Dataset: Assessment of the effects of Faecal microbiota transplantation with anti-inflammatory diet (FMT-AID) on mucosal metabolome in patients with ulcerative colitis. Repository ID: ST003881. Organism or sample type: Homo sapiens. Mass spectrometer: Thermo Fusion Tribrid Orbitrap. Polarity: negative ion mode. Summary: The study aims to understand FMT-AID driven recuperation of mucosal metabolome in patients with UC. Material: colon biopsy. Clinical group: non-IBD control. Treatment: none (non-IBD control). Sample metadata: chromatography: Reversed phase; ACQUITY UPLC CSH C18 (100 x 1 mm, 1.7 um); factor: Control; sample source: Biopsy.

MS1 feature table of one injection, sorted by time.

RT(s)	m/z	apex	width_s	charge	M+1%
110	136.8942	1.7e4	10	-	-
110	148.9498	1.4e4	11	-	-
110	277.8773	1.4e4	9	-	-
111	185.8752	2.3e5	10	1	20
111	225.0172	1.8e5	10	-	-
111	213.8894	1.8e5	10	-	-
111	229.8822	1.0e5	9	-	-
111	226.0125	1.0e5	19	-	-
111	220.8145	9.2e4	9	-	-
111	231.8801	8.7e4	9	-	-
111	135.9020	7.5e4	18	-	-
111	263.8635	7.1e4	7	-	-
111	261.8664	6.7e4	7	-	-
111	228.8859	5.3e4	9	-	-
111	184.8787	5.3e4	9	-	-
111	121.9441	5.2e4	21	-	-
111	104.9539	4.3e4	21	-	-
111	265.8596	3.8e4	7	-	-
111	414.0444	3.4e4	12	-	-
111	267.8562	3.0e4	7	-	-
111	219.9316	2.8e4	10	-	-
111	251.8227	2.4e4	12	-	-
111	141.8681	1.9e4	9	-	-
111	231.8717	1.8e4	9	-	-
111	256.8469	1.7e4	28	-	-
113	224.8272	2.0e5	11	-	-
113	219.8456	1.6e5	12	-	-
113	163.8974	1.4e5	12	-	-
113	215.8864	1.3e5	10	-	-
113	227.8946	8.9e4	19	-	-
113	218.8173	8.7e4	9	-	-
113	258.8195	7.8e4	11	-	-
113	267.8486	7.0e4	12	-	-
113	256.8224	6.5e4	9	-	-
113	253.8273	6.3e4	10	-	-
113	233.8779	4.3e4	10	-	-
113	261.8136	4.0e4	9	-	-
113	242.8878	3.8e4	11	-	-
113	199.8992	3.8e4	11	-	-
113	128.0325	3.6e4	14	-	-
113	267.9537	3.2e4	18	-	-
113	267.0257	2.7e4	14	-	-
113	137.8991	2.5e4	14	-	-
113	234.8560	2.5e4	14	-	-
113	284.0160	1.9e4	11	-	-
115	292.8716	2.1e5	9	-	-
115	222.8301	2.1e5	9	-	-
115	187.8612	1.5e5	11	-	-
115	265.8512	1.5e5	11	-	-
115	197.9023	1.2e5	9	-	-
115	119.9075	1.1e5	11	-	-
115	221.8429	1.1e5	11	-	-
115	252.9006	1.0e5	12	-	-
115	263.8529	1.0e5	9	-	-
115	189.8582	9.6e4	12	-	-
115	187.0030	8.8e4	11	-	-
115	299.8297	8.7e4	7	-	-
115	301.8268	8.0e4	9	-	-
115	254.8977	6.5e4	11	-	-
115	226.8243	6.3e4	7	-	-
115	229.8745	5.7e4	14	-	-
115	247.9946	5.6e4	19	-	-
115	286.8821	5.0e4	7	-	-
115	165.8944	4.6e4	11	-	-
115	275.8803	4.6e4	14	-	-
115	232.8589	4.3e4	9	-	-
115	242.0075	4.2e4	9	-	-
115	262.9295	3.9e4	12	-	-
115	121.9046	3.7e4	11	-	-
115	179.9095	2.7e4	7	-	-
115	315.8340	2.4e4	9	-	-
115	283.9796	1.6e4	28	-	-
116	208.9850	3.0e5	9	-	-
116	250.9518	2.8e5	9	-	-
116	114.9340	1.9e5	154	-	-
116	196.0229	1.6e5	14	-	-
116	270.9855	1.6e5	11	-	-
116	151.0290	1.5e5	11	-	-
116	173.9263	1.4e5	23	-	-
116	280.0693	1.4e5	9	-	-
116	181.9473	1.3e5	42	-	-
116	302.0514	1.3e5	9	-	-
116	213.0131	1.2e5	16	-	-
116	118.9268	1.1e5	151	-	-
116	252.9167	9.3e4	14	-	-
116	210.9820	8.9e4	9	-	-
116	246.9349	7.6e4	7	-	-
116	227.9608	6.6e4	16	-	-
116	272.9583	6.6e4	12	-	-
116	151.0318	5.8e4	5	-	-
116	269.9259	5.7e4	7	-	-
116	313.9599	5.6e4	9	-	-
116	214.8802	4.9e4	11	-	-
116	295.9489	4.6e4	9	-	-
116	224.9216	4.5e4	14	-	-
116	286.9283	4.3e4	7	-	-
116	204.9426	3.9e4	9	-	-
116	126.0308	3.7e4	448	-	-
116	348.8889	3.2e4	7	-	-
116	128.0386	3.2e4	14	-	-
